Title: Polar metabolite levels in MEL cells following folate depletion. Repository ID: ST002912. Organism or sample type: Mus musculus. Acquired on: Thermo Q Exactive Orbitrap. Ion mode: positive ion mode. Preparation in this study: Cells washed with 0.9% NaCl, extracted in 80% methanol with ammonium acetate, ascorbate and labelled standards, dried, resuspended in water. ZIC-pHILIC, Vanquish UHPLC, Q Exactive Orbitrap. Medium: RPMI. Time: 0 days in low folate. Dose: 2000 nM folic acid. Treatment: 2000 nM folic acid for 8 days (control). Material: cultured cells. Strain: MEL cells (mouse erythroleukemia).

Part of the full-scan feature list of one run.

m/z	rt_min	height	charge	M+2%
802.593	1.69	1.0e6	-	-
399.250	1.72	4.5e7	1	3
444.308	1.72	1.6e7	1	4
774.596	1.72	2.2e6	1	-
676.489	1.72	1.8e6	1	-
434.383	1.72	1.2e6	-	-
701.558	1.72	1.1e6	-	-
703.509	1.72	1.1e6	-	-
458.287	1.72	1.0e6	1	-
472.339	1.74	2.1e6	1	-
748.576	1.74	1.2e6	-	-
450.352	1.74	1.2e6	-	-
811.666	1.74	1.1e6	-	-
692.521	1.74	1.1e6	-	-
693.561	1.74	9.7e5	-	-
676.453	1.74	8.6e5	1	-
690.505	1.74	8.2e5	-	-
391.341	1.75	1.5e6	1	-
393.285	1.77	3.0e7	1	3
421.317	1.77	1.8e7	1	3
376.259	1.77	5.4e6	1	5
408.368	1.77	4.4e6	1	-
703.573	1.77	2.8e6	-	-
650.438	1.77	1.5e6	1	-
815.634	1.77	1.4e6	-	-
775.638	1.77	1.2e6	-	-
436.399	1.79	5.6e6	1	5
449.348	1.79	3.9e6	-	-
462.415	1.79	1.0e6	1	-
380.336	1.79	1.0e6	1	-
480.308	1.81	9.3e5	-	-
388.245	1.82	9.7e5	1	-
402.224	1.82	9.2e5	1	6
299.161	1.84	7.0e6	1	1
344.219	1.84	3.8e6	1	-
343.187	1.84	2.6e6	1	-
81.393	1.84	1.4e6	-	-
358.200	1.84	1.1e6	-	-
84.283	1.84	1.0e6	-	-
87.398	1.84	9.6e5	-	-
704.577	1.84	9.6e5	-	-
585.270	1.84	8.8e5	-	-
524.371	1.86	5.6e6	1	6
228.149	1.86	1.2e6	-	-
510.392	1.86	1.1e6	-	-
583.323	1.86	8.2e5	-	-
522.355	1.91	1.1e7	1	-
508.376	1.91	2.4e6	-	-
288.289	1.91	1.1e6	1	-
496.339	1.93	2.2e7	1	5
158.154	1.93	8.4e5	-	-
482.360	1.94	5.9e6	1	5
494.324	1.94	3.7e6	1	-
217.107	1.96	3.1e6	1	-
234.133	1.96	1.0e6	-	-
262.164	1.96	9.1e5	-	-
813.682	1.96	9.0e5	-	-
272.131	1.98	2.3e6	1	6
275.269	1.98	1.6e6	1	-
520.337	1.98	1.2e6	1	-
251.185	1.98	1.1e6	1	-
163.133	1.98	1.0e6	-	-
564.358	1.98	8.2e5	1	-
230.211	2.00	3.8e6	1	-
113.107	2.00	3.5e6	-	-
204.105	2.00	1.0e6	-	-
468.308	2.01	2.1e6	-	-
476.306	2.01	1.2e6	1	-
432.280	2.05	1.4e6	1	2
343.295	2.06	1.1e6	1	-
244.190	2.08	5.2e6	1	-
289.248	2.08	4.4e6	1	-
300.289	2.08	4.0e6	-	-
226.180	2.08	3.0e6	1	-
388.254	2.08	1.9e6	-	-
146.118	2.08	1.3e6	-	-
180.102	2.08	8.8e5	-	-
118.086	2.15	2.9e6	-	-
344.227	2.15	2.2e6	1	5
135.102	2.15	1.4e6	-	-
301.293	2.15	8.3e5	-	-
300.201	2.18	2.9e6	1	26
380.255	2.18	1.1e6	1	-
272.258	2.18	9.4e5	-	-
283.175	2.18	8.7e5	1	-
243.099	2.20	4.3e6	-	-
218.084	2.20	2.3e6	-	-
288.156	2.20	1.3e6	-	-
245.222	2.20	1.2e6	-	-
256.175	2.20	3.3e6	1	5
284.206	2.20	2.0e6	1	6
239.148	2.22	5.9e6	1	-
284.196	2.22	1.8e6	1	6
192.159	2.22	1.0e6	-	-
239.139	2.22	9.5e5	-	-
118.086	2.29	3.6e6	-	-
212.149	2.32	1.0e6	1	-
195.123	2.34	1.2e7	1	1
240.180	2.34	2.2e6	1	-
114.091	2.42	1.7e6	1	-
